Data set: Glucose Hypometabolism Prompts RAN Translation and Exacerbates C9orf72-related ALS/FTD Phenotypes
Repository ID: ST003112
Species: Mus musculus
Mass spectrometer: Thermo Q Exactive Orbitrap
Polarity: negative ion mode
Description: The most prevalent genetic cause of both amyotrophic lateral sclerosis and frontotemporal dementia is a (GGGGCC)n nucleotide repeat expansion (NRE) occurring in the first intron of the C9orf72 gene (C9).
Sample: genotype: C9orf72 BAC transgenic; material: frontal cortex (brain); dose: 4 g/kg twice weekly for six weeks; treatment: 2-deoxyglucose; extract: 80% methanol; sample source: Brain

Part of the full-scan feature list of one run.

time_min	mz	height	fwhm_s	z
0.40	89.024	9.9e5	26	-
0.40	155.002	8.5e5	11	-
0.54	155.002	8.3e5	5	-
0.67	88.004	4.9e5	31	-
0.92	89.024	8.8e5	7	-
1.08	89.024	9.8e5	22	-
1.11	155.002	8.0e5	10	-
1.18	88.004	4.6e5	11	-
1.45	89.024	9.4e5	19	-
1.45	155.002	8.0e5	11	-
1.45	88.004	5.0e5	14	-
1.84	89.024	9.1e5	15	-
1.94	155.002	7.9e5	23	-
2.16	168.989	3.6e6	8	1
2.16	212.979	3.2e6	8	1
2.16	89.024	9.5e5	18	-
2.16	88.004	5.1e5	83	-
2.33	155.002	7.4e5	12	-
2.46	349.002	5.9e5	11	1
2.55	155.002	7.2e5	16	-
2.64	121.029	6.1e5	7	-
2.66	121.029	6.3e5	61	-
2.68	333.007	7.8e5	12	1
2.77	200.986	4.4e5	9	1
2.79	239.032	5.3e5	8	1
2.84	143.108	5.4e5	16	1
2.86	155.002	7.0e5	8	-
2.90	242.176	4.8e5	7	1
2.93	514.284	2.1e6	8	1
2.93	171.103	7.7e5	8	1
2.95	155.002	7.1e5	5	-
3.06	155.002	7.1e5	7	-
3.13	89.024	8.1e5	11	-
3.25	155.002	8.0e5	30	-
3.29	112.981	1.3e6	14	-
3.29	194.988	4.8e5	16	1
3.32	226.978	6.9e6	12	1
3.32	174.986	9.3e5	28	1
3.32	89.024	8.9e5	28	-
3.32	248.960	6.2e5	11	-
3.34	112.985	1.7e8	12	1
3.34	117.019	4.4e5	16	-
3.40	112.982	1.3e6	21	-
3.42	128.035	1.9e6	7	-
3.42	121.041	5.8e5	9	1
3.46	88.004	5.0e5	30	-
3.54	128.035	1.9e6	110	-
3.54	116.907	5.0e5	15	-
3.54	118.904	4.9e5	10	-
3.69	155.002	7.3e5	21	-
3.72	137.024	8.5e5	17	1
3.87	89.024	7.8e5	11	-
4.21	131.071	8.8e5	23	1
4.30	155.002	7.5e5	40	-
4.66	89.024	8.0e5	8	-
4.70	111.020	8.3e6	13	1
4.72	155.002	7.2e5	8	-
4.77	205.071	7.3e5	15	1
4.79	155.002	7.9e5	5	-
4.79	89.024	7.6e5	7	-
4.86	233.103	2.6e6	15	1
4.97	155.002	8.1e5	11	-
4.99	88.004	5.0e5	93	-
5.09	89.024	8.8e5	19	-
5.14	111.020	4.6e5	4	-
5.18	129.019	7.2e5	103	-
5.19	111.020	4.3e5	7	-
5.23	302.066	6.4e6	18	1
5.23	190.054	3.7e6	13	1
5.23	329.085	2.1e6	20	1
5.23	348.092	6.4e5	18	1
5.25	326.110	5.8e7	16	1
5.25	134.047	2.0e7	19	1
5.25	266.089	1.1e7	16	1
5.25	541.172	4.6e6	17	1
5.25	533.186	1.8e6	14	1
5.25	457.151	7.0e5	11	1
5.27	540.175	1.1e6	17	-
5.35	117.056	2.3e6	13	1
5.35	88.004	5.2e5	69	-
5.56	89.024	9.0e5	31	-
5.69	112.052	5.5e6	13	1
5.73	174.023	4.9e5	13	-
5.84	89.024	9.6e5	15	-
5.84	155.002	8.8e5	51	-
5.97	279.039	6.1e6	13	1
5.97	325.065	7.1e5	16	1
5.97	495.117	6.2e5	11	1
5.99	243.062	1.8e7	14	1
5.99	303.083	5.0e6	15	1
5.99	306.058	2.9e6	16	1
5.99	487.131	8.8e5	10	1
6.01	111.020	1.3e6	19	1
6.01	89.024	8.9e5	5	-
6.07	155.002	9.7e5	14	-
6.14	133.992	9.0e5	13	1
6.16	137.035	7.4e5	13	1
6.18	151.061	1.2e6	15	1
6.20	379.100	7.1e5	12	1
6.28	135.031	3.8e7	14	1
6.28	293.052	2.0e6	14	1
6.28	136.028	5.3e5	14	1
6.30	89.024	1.0e6	15	-
6.32	88.004	5.0e5	14	-
6.34	102.020	4.9e5	15	1
6.36	192.034	1.6e6	10	1
6.36	217.034	5.3e5	21	1
6.39	208.986	1.3e6	11	1
6.41	89.024	1.1e6	5	-
6.41	96.970	5.6e5	13	-
6.58	89.024	1.1e6	8	-
6.64	164.071	8.6e6	13	1
6.64	192.033	1.2e6	11	1
6.66	164.986	6.6e5	11	1
6.66	236.005	6.3e5	45	1
6.69	103.040	7.3e5	14	1
6.73	89.024	1.2e6	11	-
6.75	368.168	5.8e5	10	1
6.79	88.004	5.4e5	31	-
6.83	263.111	3.6e6	11	1
6.83	239.066	2.3e6	12	1
6.83	266.085	1.4e6	11	-
6.83	203.090	1.1e6	11	1
6.83	131.057	7.4e5	12	1
6.83	334.184	4.6e5	9	1
6.85	130.087	1.5e7	13	1
6.85	131.090	9.9e5	13	1
6.85	87.009	6.9e5	9	-
6.89	89.024	1.0e6	5	-
6.91	254.015	1.4e6	26	1
6.93	226.996	2.4e6	28	-
6.93	228.993	7.3e5	28	-
6.93	118.918	7.0e5	12	-
6.95	189.034	7.6e5	16	-
6.97	155.002	1.5e6	48	-
6.97	87.009	9.9e5	7	-
7.01	132.012	1.7e6	12	1
7.03	330.069	7.7e5	10	1
7.05	131.057	3.0e6	5	-
7.07	155.002	1.6e6	6	-
7.07	667.219	7.8e5	8	1
7.09	71.025	4.5e6	5	-
7.09	535.154	4.3e6	11	1
7.09	110.976	2.1e6	11	-
7.09	303.050	1.9e6	11	1
7.09	486.184	1.4e6	7	1
7.09	392.120	1.1e6	11	1
7.09	410.130	9.7e5	9	1
7.09	557.136	6.2e5	15	1
7.09	268.070	6.0e5	15	-
7.11	267.073	5.4e7	15	1
7.11	309.112	6.9e5	12	1
7.11	349.076	6.0e5	24	1
7.11	322.077	4.9e5	9	1
7.13	218.103	3.5e7	11	1
7.13	399.138	1.0e7	12	1
7.13	350.168	2.1e6	9	1
7.13	117.019	5.8e5	215	-
7.15	147.030	7.7e5	27	-
7.17	191.086	5.8e5	17	-
7.19	262.152	4.8e5	9	1
7.19	132.054	4.4e5	13	-
7.21	191.078	1.3e8	13	1
7.21	131.057	2.8e7	13	1
7.21	71.025	9.2e6	10	1
7.21	167.034	2.0e6	17	1
7.21	192.075	1.9e6	13	1
7.21	89.024	1.3e6	20	-
7.21	132.061	9.8e5	13	1
7.21	148.073	5.7e5	13	-
7.23	117.019	6.7e5	6	-
7.25	191.149	4.3e5	12	-
7.27	147.030	1.2e6	39	-
7.27	305.074	5.4e5	14	1
7.29	292.126	1.2e6	8	1
7.31	89.024	1.4e6	8	-
7.31	160.061	1.1e6	11	1
7.31	112.986	1.0e6	11	1
7.31	117.019	6.7e5	5	1
7.35	130.051	9.4e5	13	-
7.37	173.009	4.7e6	33	1
7.37	141.017	4.3e6	270	-
7.37	129.019	3.6e6	46	1
7.37	233.030	2.7e6	40	1
7.37	142.998	1.6e6	33	1
7.37	197.044	1.1e6	11	1
7.37	99.009	1.1e6	39	-
7.37	111.009	9.9e5	36	1
7.37	352.088	5.0e5	11	1
7.37	102.020	4.8e5	39	-
7.39	221.089	1.7e6	12	1
7.39	190.036	1.1e6	38	-
7.41	119.035	5.9e6	267	-
7.41	155.002	1.9e6	39	-
7.41	112.986	9.3e5	37	-
7.41	117.019	6.2e5	28	-
7.43	347.025	1.0e6	22	-
7.45	311.099	7.7e5	15	1
7.45	208.986	7.6e5	30	1
7.45	365.036	6.1e5	21	1
7.47	335.143	2.2e6	17	1
7.47	275.122	7.3e5	16	1
7.51	166.018	4.4e6	12	1
7.53	254.015	2.8e6	22	1
7.53	236.005	7.4e5	26	1
7.58	242.078	8.9e5	11	1
7.60	203.083	1.2e6	14	-
7.62	226.996	4.1e6	24	1
7.62	165.077	1.1e6	12	1
7.64	181.050	1.0e6	12	1
7.66	148.044	4.0e6	11	1
7.68	103.040	2.5e6	10	1
7.72	340.070	6.7e5	14	1
7.74	178.018	5.9e5	12	1
7.78	71.025	6.7e5	6	-
7.80	160.061	1.1e6	11	1
7.82	89.024	5.8e6	4	-
7.82	266.085	2.2e6	14	1
7.84	131.057	6.2e6	12	1
7.84	239.066	2.6e6	14	1
7.84	264.108	1.0e6	13	-
7.86	263.111	6.0e7	12	1
7.86	203.090	2.0e7	12	1
7.86	143.057	1.5e7	12	1
7.86	467.207	2.9e6	12	1
7.86	71.025	9.2e5	8	-
7.86	144.061	6.2e5	12	1
7.86	347.154	5.1e5	14	1
7.86	204.087	4.3e5	13	-
7.88	407.187	1.9e6	13	1
7.88	407.175	4.9e5	19	-
7.92	89.024	1.1e8	5	1
7.92	130.087	7.9e5	13	-
7.94	89.024	1.7e8	6	-
7.94	117.019	5.7e5	17	-
7.96	293.121	9.8e6	11	1
8.00	187.033	4.4e5	14	-
8.02	89.024	4.5e8	6	1
8.02	171.027	1.2e6	18	-
8.02	247.013	5.6e5	15	1
8.04	187.042	7.0e7	13	1
8.04	186.045	1.8e7	13	1
8.04	221.012	1.8e6	12	1
8.04	201.038	8.3e5	9	-
8.06	89.024	5.3e8	5	1
8.06	90.027	1.9e7	12	-
8.06	179.056	3.3e6	11	1
8.08	87.009	1.2e6	20	-
8.08	125.001	5.7e5	13	-
8.08	281.051	5.1e5	25	-
8.10	89.024	4.9e8	5	1
8.10	112.986	9.5e5	30	-
8.10	115.021	6.9e5	19	-
8.12	114.056	8.5e5	5	-
8.14	288.986	1.6e6	21	-
8.14	270.975	7.4e5	20	-
8.16	89.024	3.5e8	12	-
8.16	228.993	4.5e5	34	-
8.18	116.072	5.5e6	13	1
8.20	365.153	1.4e6	13	1
8.20	89.047	7.7e5	12	-
8.22	90.028	1.2e7	14	-
8.24	226.996	1.4e6	32	-
8.24	215.090	1.1e6	13	1
8.24	130.087	7.1e5	11	-
8.24	338.118	6.2e5	11	-
8.24	175.025	5.8e5	13	1
8.24	311.099	5.7e5	13	-
8.24	611.272	4.5e5	10	1
8.26	335.143	9.8e6	13	1
8.26	114.056	3.1e6	10	1
8.26	275.122	2.3e6	12	1
8.26	282.084	1.5e6	14	1
8.28	89.003	7.6e5	6	-
8.30	155.002	2.0e6	10	-
8.32	112.986	8.8e5	14	-
8.32	117.019	5.7e5	23	-
8.32	116.035	4.4e5	237	-
8.34	119.035	5.2e6	32	-
8.34	217.083	8.2e5	11	1
8.36	222.134	2.5e6	14	1
8.36	151.061	9.5e5	12	1
8.36	87.009	8.9e5	49	-
8.38	89.024	1.1e8	18	1
8.42	151.026	1.9e7	13	1
8.42	217.003	2.0e6	87	-
8.44	141.017	4.1e6	43	-
8.44	302.052	3.0e6	13	1
8.44	280.069	1.6e6	10	1
8.44	142.998	1.2e6	34	1
8.44	152.002	1.1e6	12	-
8.44	319.078	5.1e5	13	1
8.46	320.062	5.2e6	13	1
8.46	130.087	6.3e5	5	-
8.48	128.035	2.8e7	13	1
8.48	129.039	1.6e6	13	1
8.50	119.035	5.8e6	17	-
8.52	352.125	9.3e5	18	1
8.52	116.072	6.9e5	5	-
8.52	155.010	6.5e5	4	1
8.52	302.000	4.3e5	11	-
8.54	407.175	1.5e6	12	1
8.56	155.002	2.3e6	19	-
8.56	155.010	1.1e6	7	1
8.56	111.020	6.4e5	30	1
8.56	214.022	5.6e5	10	1
8.60	220.119	1.5e6	11	1
8.60	286.078	8.5e5	15	1
8.62	283.078	6.3e5	13	1
8.62	146.082	6.0e5	12	1
8.64	223.082	8.6e5	11	1
8.66	222.135	4.1e6	6	1
8.66	208.119	2.0e6	6	1
8.66	281.108	4.9e5	5	1
8.66	206.103	4.5e5	10	1
8.68	187.072	8.4e5	10	1
8.74	89.024	3.8e7	6	-
8.74	236.005	2.7e6	21	1
8.74	253.031	5.5e5	21	1
8.76	254.015	8.9e6	14	1
8.78	202.987	7.8e5	21	1
8.80	112.986	9.9e5	32	-
8.82	89.024	3.5e7	4	-
8.82	180.067	2.8e6	14	1
8.82	91.004	1.7e6	10	1
8.82	105.019	1.3e6	28	-
8.82	127.001	1.2e6	21	1
8.82	163.025	4.5e5	21	1
8.84	219.014	4.3e5	20	1
8.89	146.046	2.1e6	11	1
8.89	338.073	4.6e5	10	1
8.93	140.986	4.7e5	25	-
8.95	226.996	2.5e6	22	1
9.01	147.030	9.0e5	21	-
9.01	203.020	5.3e5	14	1
9.03	185.022	6.0e6	10	1
9.03	377.049	1.9e6	9	1
9.09	189.040	1.4e6	10	1
9.09	157.037	6.9e5	6	-
9.16	317.018	2.2e6	14	1
9.16	298.956	9.3e5	14	-
9.18	89.024	2.3e7	8	1
9.18	124.991	1.9e7	13	1
9.18	181.072	1.5e6	15	1
9.18	157.037	8.6e5	10	1
9.18	87.009	6.5e5	80	-
9.24	89.024	1.8e7	8	-
9.30	171.066	4.5e5	14	1
9.32	318.932	6.3e6	19	1
9.32	300.921	1.2e6	20	1
9.32	444.643	9.6e5	13	-
9.32	75.009	5.0e5	56	-
9.35	126.905	2.3e7	18	-
9.35	300.870	1.3e6	16	-
9.35	188.905	1.3e6	13	-
9.35	446.640	5.6e5	13	1
9.37	89.024	2.0e7	15	-
9.37	215.837	6.4e5	25	-
9.37	116.072	4.9e5	25	-
9.39	366.989	4.3e5	16	1
9.45	172.958	1.4e6	21	-
9.49	345.023	6.4e5	9	1
9.49	117.019	6.0e5	73	-
9.51	152.996	2.3e6	9	1
9.53	88.040	1.5e6	4	-
9.53	196.028	9.6e5	11	1
9.53	236.005	4.9e5	12	1
9.55	239.077	5.5e5	22	1
9.59	155.002	2.9e6	43	-
9.61	88.040	1.9e7	5	1
9.61	316.116	1.3e7	11	1
9.61	242.080	2.4e6	11	1
9.61	252.066	7.1e5	11	1
9.61	142.998	5.5e5	13	-
9.61	179.056	5.0e5	22	1
9.65	89.024	1.3e7	8	-
9.65	387.165	5.0e6	10	1
9.65	132.030	1.5e6	8	1
9.65	181.029	8.5e5	12	1
9.65	343.051	6.7e5	14	1
9.65	130.052	4.9e5	16	1
9.67	88.040	4.0e7	12	1
9.67	304.078	6.3e5	15	1
9.69	212.065	7.3e5	20	-
9.69	149.045	5.3e5	20	1
9.69	649.304	4.3e5	11	1
9.73	130.062	8.1e7	13	1
9.73	261.131	7.0e6	10	1
9.73	392.201	2.7e6	10	1
9.73	89.044	1.4e6	7	1
9.73	283.113	1.2e6	24	1
9.73	131.059	9.3e5	11	1
9.73	654.340	7.9e5	10	1
9.73	523.270	5.0e5	10	1
9.73	785.409	4.9e5	10	1
9.75	105.019	1.4e6	10	1
9.79	294.993	5.2e5	19	1
9.79	253.130	4.9e5	10	1
9.81	112.052	6.6e6	27	-
9.83	127.051	1.3e6	12	1
